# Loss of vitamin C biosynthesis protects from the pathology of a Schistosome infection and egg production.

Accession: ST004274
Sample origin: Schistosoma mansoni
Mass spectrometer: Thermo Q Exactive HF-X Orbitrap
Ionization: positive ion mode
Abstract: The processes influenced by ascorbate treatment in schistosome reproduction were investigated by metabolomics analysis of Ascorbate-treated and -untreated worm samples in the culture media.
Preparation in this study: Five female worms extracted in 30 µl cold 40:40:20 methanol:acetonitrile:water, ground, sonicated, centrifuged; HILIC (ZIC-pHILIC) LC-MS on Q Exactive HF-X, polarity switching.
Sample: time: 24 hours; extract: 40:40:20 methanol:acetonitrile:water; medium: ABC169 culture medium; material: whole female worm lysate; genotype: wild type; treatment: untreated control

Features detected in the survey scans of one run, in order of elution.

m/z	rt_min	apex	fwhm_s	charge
442.964	8.99	8.6e4	10	-
370.294	8.99	8.5e4	21	-
259.113	8.99	7.4e4	7	-
170.095	8.99	7.3e4	9	-
391.283	8.99	7.1e4	9	-
226.154	9.01	2.8e6	24	1
126.055	9.01	4.3e5	24	-
209.128	9.01	3.8e5	26	-
405.008	9.01	3.7e5	9	-
426.990	9.01	3.3e5	13	-
376.145	9.01	3.0e5	16	-
132.065	9.01	2.6e5	16	-
625.113	9.01	1.9e5	10	-
492.240	9.01	1.7e5	11	-
74.060	9.01	1.3e5	16	-
808.582	9.01	1.3e5	9	-
350.014	9.01	1.2e5	7	-
227.066	9.01	1.1e5	7	-
668.024	9.01	1.0e5	14	-
157.097	9.01	9.8e4	27	-
1035.114	9.01	9.8e4	11	-
925.661	9.01	9.8e4	11	-
422.034	9.01	8.7e4	10	-
140.002	9.01	5.8e4	11	-
138.055	9.03	1.9e6	11	1
342.138	9.03	7.6e5	11	1
96.044	9.03	5.3e5	17	-
162.076	9.03	3.7e5	15	-
768.120	9.03	2.8e5	14	1
652.050	9.03	2.0e5	9	-
212.089	9.03	1.9e5	15	-
338.075	9.03	1.6e5	10	-
895.358	9.03	1.3e5	8	-
107.060	9.03	8.0e4	7	-
483.013	9.03	6.5e4	5	-
212.098	9.05	4.5e5	11	-
186.076	9.06	1.2e6	11	1
144.065	9.06	5.5e5	15	-
962.761	9.06	2.2e5	14	-
168.065	9.06	1.2e5	23	-
